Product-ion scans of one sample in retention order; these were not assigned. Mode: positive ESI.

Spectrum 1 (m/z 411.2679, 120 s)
70.0669:93 72.0846:38 116.0717:42 171.1522:139 172.1566:28 213.1241:999 214.1270:110

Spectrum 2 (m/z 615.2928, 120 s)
104.0520:21 129.1045:89 130.1027:28 150.0589:80 181.0988:64 195.1148:20 205.0976:26 209.0907:57 222.1231:55 223.1062:51 240.1335:121 247.1125:999 248.1159:72 249.1111:49 268.1366:20 286.1397:36 323.1698:26 341.1692:20 351.1686:57 358.1433:30 369.1748:146

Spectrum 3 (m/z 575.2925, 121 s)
70.0727:157 86.0953:90 116.0729:98 120.0825:334 126.0579:123 148.0647:87 157.1342:84 185.0901:87 195.1115:152 198.1310:168 215.1443:84 216.1011:337 217.1317:606 218.1443:182 226.1212:438 229.1226:166 241.0364:107 244.1220:135 245.1306:427 246.1238:93 259.0755:87 262.0893:93 276.1213:143 288.1006:84 314.1397:160 323.1578:115 324.1778:177 327.1191:84 330.1584:93 331.1610:399 332.1532:98 360.1465:98 379.1151:101 397.1592:90 428.2162:999 575.2936:281

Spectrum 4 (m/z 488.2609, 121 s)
72.0896:105 86.0991:317 116.0748:89 120.0804:323 129.0708:89 130.0617:151 147.0794:120 156.1024:95 171.0737:145 180.0969:114 181.0991:157 182.0439:92 185.1752:111 199.1816:114 201.1421:105 213.1327:92 217.1340:470 218.1385:132 219.1433:98 224.0869:105 225.1186:89 227.1122:148 229.1561:267 239.1303:95 240.1170:95 243.1389:98 244.1329:759 245.1284:323 265.0809:120 268.1095:89 328.1575:108 341.1816:999 369.1657:101 374.1177:95 406.1266:111 465.1623:92

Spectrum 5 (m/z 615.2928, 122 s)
129.1040:184 132.0840:95 151.0576:104 195.0770:146 199.0468:131 199.1097:134 202.1069:101 209.0952:232 213.0857:184 215.1394:116 229.1604:294 230.1132:161 240.1313:288 241.0784:143 247.1134:999 248.1132:336 258.1115:199 264.1740:110 284.1324:134 302.1147:95 320.1468:92 337.1782:95 339.2136:89 342.1944:92 351.1662:250 352.1630:107 368.1519:125 369.1681:315 386.1646:101 403.1512:98 416.1289:98 449.1717:143 466.2150:95 484.2419:104 564.7019:95 597.2853:143

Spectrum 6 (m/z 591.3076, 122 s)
86.0991:999 102.0590:109 129.1014:916 144.0665:180 157.0939:199 158.1022:286 159.0734:109 189.0881:507 196.1349:112 201.1270:421 207.0988:713 208.1003:135 215.0669:106 217.0849:710 225.1629:148 229.1179:299 230.1320:132 270.1800:119 274.1053:103 278.1581:112 286.1043:222 291.1264:116 304.1145:385 314.1691:119 322.1315:109 327.2337:103 330.1719:270 344.1191:103 369.1754:106 373.1753:141 374.1663:100 385.2089:196 399.1886:135 417.2018:357 441.2005:129 556.2665:151

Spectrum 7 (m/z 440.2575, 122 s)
84.0824:114 107.0508:114 139.0915:101 141.0983:101 153.0618:101 157.0939:120 167.0806:345 168.0806:172 169.1380:436 171.0769:179 183.1535:182 184.1052:592 185.1104:101 195.0804:254 196.0624:371 202.0526:107 208.1042:114 211.1442:234 212.1044:999 213.0956:540 227.1118:150 229.1558:277 230.1144:612 231.1183:153 235.1057:133 244.1422:143 252.0645:101 272.1737:120 298.1064:104 310.1416:293 322.1801:124 325.2097:104 326.2005:296 327.1617:436 376.1540:111 440.2638:127

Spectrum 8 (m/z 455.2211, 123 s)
70.0638:51 84.0473:83 86.0990:42 102.0526:43 116.0769:42 142.0702:48 147.1085:75 153.1407:46 167.0822:157 169.1348:85 170.1362:42 174.0493:46 180.0538:60 181.1024:111 186.1727:42 187.0913:49 195.0772:62 199.0737:54 209.0939:49 211.1454:77 213.0807:65 215.1414:999 216.1391:174 233.1352:42 241.0543:43 244.1269:57 245.1098:123 248.0630:54 254.1433:43 254.2145:48 262.1413:46 310.7732:43 320.1240:89 340.6516:43 390.1523:57 409.2274:42

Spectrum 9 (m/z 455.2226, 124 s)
70.0694:124 102.0525:73 157.1338:29 167.0832:61 169.1315:69 170.1443:40 173.0919:40 185.1005:31 185.1612:64 192.0853:29 195.0761:84 197.1268:43 199.1148:31 203.0881:30 205.1082:29 209.0967:29 212.1416:57 213.1271:44 215.1397:999 216.1432:61 222.0681:44 229.1101:29 241.0815:47 245.1172:103 246.1190:43 249.0677:29 257.0780:30 259.1363:34 260.1223:50 261.1513:48 273.0997:34 292.1298:36 324.1162:32 325.2188:31 361.1139:36 423.1582:34

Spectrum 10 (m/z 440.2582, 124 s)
70.0659:179 86.0989:308 100.0726:91 110.0656:120 125.0757:158 126.0542:94 130.0499:105 139.0894:144 167.0795:387 169.1315:310 173.0751:126 179.0714:100 183.1518:340 184.1120:627 185.1151:211 195.0757:501 196.0605:492 211.1452:319 212.1012:999 213.0932:328 215.1020:103 217.1094:117 226.1499:103 227.0932:105 229.1530:577 230.1145:237 239.0508:103 264.1366:217 274.1751:108 286.1795:97 309.1479:220 310.1393:179 325.1843:384 326.1837:188 327.1638:399 361.1502:94

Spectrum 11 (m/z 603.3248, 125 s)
70.0691:46 86.0989:56 136.0694:66 140.0703:33 147.0791:167 149.0898:39 159.0894:41 169.1294:121 180.1050:36 195.0650:39 197.1304:276 198.1274:43 213.1141:35 215.1545:51 221.1098:36 227.0968:42 228.1117:43 233.1327:98 234.1168:56 244.1294:999 245.1253:226 261.1248:93 262.1279:53 296.1724:59 298.1480:59 326.1825:84 327.1643:60 342.1706:84 358.1708:36 360.1980:65 361.1986:39 407.2023:77 457.2363:36 489.2337:41 504.2350:51 505.2570:34

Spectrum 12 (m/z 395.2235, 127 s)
70.0686:146 110.0725:263 111.0713:94 120.0837:124 125.0401:89 130.0499:84 155.0942:570 199.1138:181 207.0114:79 207.1214:117 209.0970:82 211.1485:112 216.1292:87 217.1181:615 221.0993:84 226.1138:126 233.1010:124 235.1218:114 242.1058:94 244.1388:84 245.1126:255 246.1109:114 249.1014:307 266.1270:999 267.1266:121 268.1297:82 272.1631:114 302.1676:102 314.1657:136 315.7708:87 328.1463:146 339.2058:213 340.1781:89 348.6506:82 356.0085:99 363.1734:97

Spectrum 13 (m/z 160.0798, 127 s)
92.0595:73 95.0493:112 102.0461:52 103.0530:73 105.0424:136 115.0559:45 116.0493:127 117.0570:248 118.0652:186 130.0683:71 132.0802:69 142.0713:69 160.0760:999

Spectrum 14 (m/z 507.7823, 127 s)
110.0741:228 155.0907:188 159.0894:141 181.0957:125 183.1373:183 185.1700:128 191.0824:269 208.1097:183 211.1088:95 212.1232:93 213.1201:166 217.1207:999 218.1178:203 235.1237:95 237.1218:158 244.1286:221 246.1248:128 248.1031:98 259.0441:115 266.1239:615 272.1423:100 281.1639:125 296.1616:113 314.1757:537 327.1633:143 328.1812:171 328.6880:108 339.2059:120 345.1658:221 346.1569:256 363.1735:216 364.1728:171 446.2086:118 474.2136:319 475.2131:146 476.2519:98

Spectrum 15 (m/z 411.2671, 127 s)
70.0691:121 72.0809:70 86.0989:55 116.0733:106 121.0877:47 130.0645:62 136.0860:47 144.0587:64 147.0870:53 151.0727:59 165.1434:47 169.1354:49 171.1509:60 197.1309:60 198.1215:49 199.1366:59 200.0792:51 201.1113:83 213.1248:999 214.1249:125 215.1397:111 222.1018:55 229.1527:49 241.0754:51 242.0363:51 244.0692:49 245.1701:51 252.1150:66 293.0763:53 294.1139:62 294.7044:68 313.1979:55 317.0861:59 346.1438:83 358.1646:64 377.1694:59

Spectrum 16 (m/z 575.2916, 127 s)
71.0650:164 86.0989:392 120.0832:236 132.1078:185 211.1495:131 213.0887:236 214.1567:143 215.1270:139 217.1313:999 218.1344:211 226.1167:460 229.1535:485 230.1165:843 231.1144:426 232.1074:143 234.1097:232 237.0741:185 243.1330:240 244.1309:413 245.1277:573 247.1269:152 259.0646:274 268.1297:198 283.1232:219 286.1417:139 323.1617:169 328.1434:143 331.1600:679 358.1736:249 418.2379:139 428.2065:843 429.2145:329 470.2616:139 498.2701:139 514.2817:164 516.6920:135

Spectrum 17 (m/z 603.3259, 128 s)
70.0681:21 130.0520:29 136.0773:74 147.0778:88 169.1347:107 197.1290:151 198.1300:29 227.1035:56 233.1302:67 244.1299:999 245.1325:102 261.1215:60 360.1914:45 407.1915:73 504.2452:41

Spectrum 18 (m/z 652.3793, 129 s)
86.0956:20 165.1367:28 180.1109:26 181.1026:59 183.1493:56 191.0820:27 195.1193:21 198.1205:48 207.1030:36 208.1074:132 209.0934:70 211.1443:63 217.1190:300 218.1239:92 226.1210:63 276.1700:63 296.1626:47 303.1718:22 304.1581:25 314.1718:999 315.1748:190 321.1929:60 322.1762:131 323.1796:48 339.2057:229 340.2057:29 391.2351:51 418.2410:27 419.2241:25 427.2592:27 428.2570:20 436.2610:27 617.3439:22 634.3577:107 635.3662:41

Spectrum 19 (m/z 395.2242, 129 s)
70.0678:236 101.0698:79 110.0727:999 120.0800:82 123.0615:140 130.0500:93 155.0933:924 156.0970:95 157.1100:88 169.0936:88 176.0818:220 181.1019:113 207.1216:172 211.1459:150 217.1202:877 221.1067:104 222.1063:97 227.1190:106 235.1234:102 244.1591:102 245.1280:122 248.1199:172 249.0971:562 250.1069:120 266.1254:958 276.1632:82 289.1505:100 296.1617:163 314.1696:140 322.1828:106 328.1425:181 334.1886:125 339.2067:116 345.1700:150 363.1738:186 364.1783:106

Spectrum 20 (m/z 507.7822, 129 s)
70.0676:121 110.0728:337 180.1155:97 181.0976:340 191.0826:213 208.1102:86 209.0931:130 210.0859:97 217.1176:999 218.1183:220 223.1144:105 235.1246:128 237.1171:150 238.1354:102 244.1366:85 246.1215:119 249.0949:156 266.1255:487 286.1452:109 296.1501:88 302.1557:112 314.1703:866 318.1462:95 328.1347:138 342.1770:124 345.1725:410 346.1602:105 347.1409:93 363.1791:456 446.2137:168 456.2007:85 460.2393:95 473.2311:218 474.2094:458 475.2191:128 491.2422:225

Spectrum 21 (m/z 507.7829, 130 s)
70.0665:155 86.0981:174 110.0719:321 155.0933:240 180.1141:187 181.0963:185 191.0803:308 195.1128:110 199.1065:107 208.1125:160 209.0922:107 213.1253:139 217.1177:999 223.1211:101 226.1183:111 235.1180:107 237.1147:182 246.1305:82 266.1326:364 267.1315:96 295.1535:81 296.1620:123 300.1534:93 302.1574:86 314.1724:969 315.1737:117 318.1594:130 328.6859:96 345.1658:300 346.1523:299 363.1742:416 446.2149:95 473.2200:209 474.2091:332 476.2573:137 491.2337:174

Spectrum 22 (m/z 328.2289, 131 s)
70.0678:205 73.0832:23 86.0969:75 87.1133:21 109.0717:23 116.0700:40 125.0688:20 130.1009:24 155.1190:25 169.1350:33 172.0538:23 178.0666:26 181.0983:50 183.1463:230 189.0734:33 200.1004:24 206.0589:24 207.1026:35 211.1371:25 213.1221:83 215.1364:200 218.0875:29 229.1541:999 230.1586:135 235.0569:27 247.0709:21 251.1345:22 269.1119:23 276.0625:35 276.1577:37 283.0806:26 287.0409:27 307.0763:23 321.1940:51 322.1573:31 326.1132:26

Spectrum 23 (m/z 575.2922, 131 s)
70.0676:201 88.0437:95 101.0762:88 120.0775:183 121.0949:95 130.0646:95 183.1547:101 189.1376:101 209.0893:90 211.1497:163 213.1271:142 216.0965:119 217.1296:501 218.1416:188 226.1223:150 227.1051:106 229.1551:178 234.1099:129 235.1253:90 237.1192:121 243.1385:93 244.1281:186 245.1284:441 288.1434:85 311.1217:83 323.1777:206 328.2263:119 331.1610:516 337.1900:93 339.1387:88 359.1306:88 418.2382:95 428.2158:999 429.2133:232 518.1713:103 530.2950:106

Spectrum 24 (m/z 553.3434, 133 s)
70.0664:29 130.0505:25 147.0777:128 169.1338:39 183.1496:164 211.1444:221 212.1330:34 227.1012:57 229.1604:21 241.1526:22 244.1304:999 245.1312:150 246.1350:30 292.2018:24 310.2097:38 343.1948:33 440.2482:26 553.3378:49

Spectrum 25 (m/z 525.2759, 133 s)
70.0692:34 84.0450:48 88.0378:43 120.0800:66 126.0572:33 130.0501:55 147.0756:201 148.0877:33 156.0821:52 169.1343:45 178.0836:34 183.1517:47 197.1428:43 204.1146:41 209.1262:32 213.0947:87 217.1250:69 226.1236:94 227.1049:159 244.1305:999 245.1352:130 252.1051:61 265.1177:45 270.1117:34 271.0918:37 314.1707:164 341.2139:36 350.1044:33 353.6795:36 357.2246:54 376.1426:64 379.2014:66 394.1538:59 452.1799:36 458.7229:37 523.2016:71

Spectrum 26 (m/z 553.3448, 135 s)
70.0686:35 147.0776:118 169.1359:25 183.1491:160 197.1286:48 211.1449:216 212.1465:24 227.1029:65 244.1306:999 245.1335:120 292.2019:21 310.2112:30 343.1986:32 407.2623:20

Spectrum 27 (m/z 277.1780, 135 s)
69.9892:81 70.0655:442 84.0445:162 85.0521:54 86.0978:407 92.0840:46 98.0590:74 114.0736:59 115.0902:46 120.0826:76 130.0499:86 131.0551:61 139.0691:54 147.0805:265 151.1227:74 152.1093:48 156.1608:54 165.1354:53 167.0823:73 169.1341:522 170.1280:51 179.1229:53 183.1483:999 184.1528:140 194.1313:69 197.1366:130 203.1051:53 211.1452:557 212.1548:74 227.1116:287 228.1066:130 244.1243:282 247.0303:58 248.2138:53 253.1284:48 264.2074:61

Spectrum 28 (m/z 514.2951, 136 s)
86.1024:52 102.0551:39 127.0864:70 141.0681:48 155.0834:200 159.0749:121 169.1351:144 183.0771:51 183.1481:81 187.0721:196 197.1273:282 213.1225:78 226.1462:40 229.1531:131 243.1329:184 244.1309:92 254.1527:95 256.1261:153 261.1476:75 266.1180:53 283.1347:72 284.1250:855 285.1292:79 286.1336:40 302.1364:77 318.1638:179 355.1941:46 369.2160:92 383.1922:113 384.1998:51 397.2121:151 415.2169:999 416.2288:128 441.4419:39 499.9368:39 514.2912:62

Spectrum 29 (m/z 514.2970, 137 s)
70.0682:124 86.0952:56 127.0894:76 132.0999:58 141.0701:90 155.0827:477 159.0773:122 169.1308:198 183.1427:52 187.0728:241 197.1299:190 198.1331:101 229.1521:219 243.1364:436 244.1376:83 245.1233:50 254.1534:81 256.1300:297 261.1454:160 284.1247:999 285.1239:98 297.1061:49 300.1522:58 302.1367:166 303.1436:87 318.1644:124 328.2145:48 346.0732:47 355.2054:58 369.2056:54 383.1951:132 397.2153:146 415.2189:909 416.2251:113 417.2289:83 496.2731:48

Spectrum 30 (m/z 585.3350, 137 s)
115.0882:218 131.1179:96 168.0559:91 169.1344:131 171.0771:91 181.0904:122 183.1463:255 185.1615:91 195.0742:173 197.1289:173 198.1266:154 199.1060:302 208.1044:105 211.1411:168 225.1221:168 226.1204:613 227.1080:442 228.1095:98 229.1133:215 241.0798:98 244.1306:145 316.0771:136 325.1842:171 339.2019:222 344.1817:999 355.1629:388 357.1703:194 375.1883:154 454.2342:96 455.2066:94 468.2332:98 472.2389:454 473.2458:129 481.2138:98 486.2544:248 487.2626:91

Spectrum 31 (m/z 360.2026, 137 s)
70.0669:143 86.0872:60 104.0549:65 113.0751:35 116.0701:41 117.0679:45 120.0821:93 121.0879:51 148.0723:35 152.0857:38 169.1318:57 179.1229:36 181.1030:95 182.1082:42 183.1484:96 193.1472:49 197.1361:44 200.0735:39 201.1140:49 212.0770:49 215.1195:44 217.1347:206 227.0640:41 229.1553:999 230.1568:115 231.1643:60 239.1498:41 249.0749:44 263.1371:97 269.0703:38 274.0912:42 279.1053:39 285.1112:36 329.1625:49 337.1902:38 338.1389:38

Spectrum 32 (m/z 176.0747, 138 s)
89.0393:49 103.0542:62 116.0441:42 118.0700:22 120.0468:118 130.0683:126 131.0745:77 134.0676:40 144.0386:30 158.0604:117 159.0685:999 160.0714:146 162.0457:25 163.0615:25

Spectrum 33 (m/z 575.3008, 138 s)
115.0888:102 120.0818:421 125.0617:61 126.0544:65 175.0887:55 195.1172:145 198.1289:125 199.1159:97 201.1394:58 216.0968:106 217.1323:975 218.1403:153 223.1554:60 226.1203:294 234.1106:149 244.1335:121 245.1289:648 246.1336:85 263.1480:88 314.1305:131 323.1700:182 324.1654:82 331.1619:604 332.1707:92 337.1551:67 341.1777:65 342.1766:57 354.1953:61 401.2341:57 410.1980:72 428.2122:999 429.2129:207 430.2068:57 471.2491:88 530.2697:57 575.2959:142

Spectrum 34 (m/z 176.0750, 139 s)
105.0524:22 116.0482:61 120.0461:65 128.0445:39 130.0657:234 134.0565:22 144.0436:40 148.0490:20 158.0580:139 159.0675:999 160.0704:132 162.0517:40 176.0718:160

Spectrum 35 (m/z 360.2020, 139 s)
70.0674:138 84.0767:26 85.0378:24 86.1050:21 104.0546:90 120.0826:38 125.0760:43 131.0479:23 132.0933:31 146.0472:27 153.1093:24 167.0888:28 169.1485:24 181.0990:81 183.1527:32 201.1229:55 202.1072:23 211.1438:35 217.1344:168 229.1553:999 229.2455:22 230.1559:122 231.1644:21 239.0611:26 247.1140:43 251.0842:25 258.1323:34 263.1389:69 264.1526:27 282.1057:21 288.9882:25 289.0749:26 304.0793:24 307.0989:32 312.1891:23 348.1396:21

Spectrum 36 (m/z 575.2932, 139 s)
70.0677:93 101.0742:51 115.0869:44 120.0829:132 167.1131:59 169.0904:51 170.0598:36 175.0910:92 195.1089:47 198.1293:71 212.1514:45 215.1310:47 216.1007:132 217.1335:676 218.1354:110 226.1177:188 230.1096:38 234.1076:160 236.1039:33 244.1237:52 245.1259:527 246.1337:80 296.1791:37 313.1578:44 314.1284:58 323.1705:78 326.2087:63 328.1919:41 331.1594:478 332.1590:96 342.1826:41 411.1721:42 428.2122:999 429.2131:177 442.2325:33 507.6913:35

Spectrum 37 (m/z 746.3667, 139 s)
130.0917:68 136.0713:64 147.1110:68 167.0891:86 176.0482:64 195.0764:301 198.1251:64 201.1207:86 217.1353:595 218.1387:82 225.8459:70 226.1571:214 231.0772:64 236.1137:70 244.1658:999 245.1356:181 246.1695:68 254.1489:70 256.1629:89 259.0719:231 275.1581:86 285.1436:91 292.1277:247 328.1341:72 362.4482:72 391.2211:115 395.1164:66 402.2051:68 402.3330:76 411.2071:107 437.6869:78 454.6776:84 475.2094:68 488.2864:196 682.3535:424 683.3528:150

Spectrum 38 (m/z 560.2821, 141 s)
70.0662:46 120.0829:72 141.1019:159 169.0965:280 170.1030:50 217.1303:138 231.0934:22 245.1147:999 246.1173:93 247.1199:50 298.1587:21 316.1672:90 392.1798:77 413.2220:23 489.2383:34

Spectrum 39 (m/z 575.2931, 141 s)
98.0618:124 116.0701:96 169.0938:117 175.0952:119 184.1437:114 185.0921:94 187.0881:114 198.1217:107 203.0852:134 211.1438:112 213.1552:122 216.0978:208 217.1322:999 218.1387:114 222.1011:96 226.1172:208 230.1138:327 234.1100:266 235.1156:226 245.1267:609 246.1180:160 247.1404:96 251.1668:117 292.1281:155 323.1716:137 326.2131:104 331.1592:398 354.1113:180 358.1456:117 376.1947:94 428.2113:728 429.2359:145 461.2366:112 470.2439:107 486.2678:198 558.2590:188

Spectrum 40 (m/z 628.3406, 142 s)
102.0526:107 127.0857:125 155.0798:218 169.1022:189 174.0495:77 186.1277:192 187.0658:218 197.1286:320 214.1253:120 215.0858:85 229.0992:165 243.1351:320 244.1431:112 245.1156:88 256.1288:91 262.1622:85 284.1313:301 285.1295:109 295.1536:93 312.1909:80 314.1675:128 316.1681:88 318.1613:104 326.1510:80 346.1205:85 369.2257:88 378.1464:80 388.6558:99 391.3748:91 392.2327:83 397.2093:112 415.2221:999 416.2210:130 419.1949:101 461.7039:80 608.9004:109

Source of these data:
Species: Pseudomonas aeruginosa
Mass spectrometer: microTOF LC
Preparation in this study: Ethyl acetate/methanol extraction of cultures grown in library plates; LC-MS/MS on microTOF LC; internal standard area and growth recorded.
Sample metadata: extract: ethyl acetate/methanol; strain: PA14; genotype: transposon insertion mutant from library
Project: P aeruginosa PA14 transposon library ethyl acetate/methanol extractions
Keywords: proteomics
Accession: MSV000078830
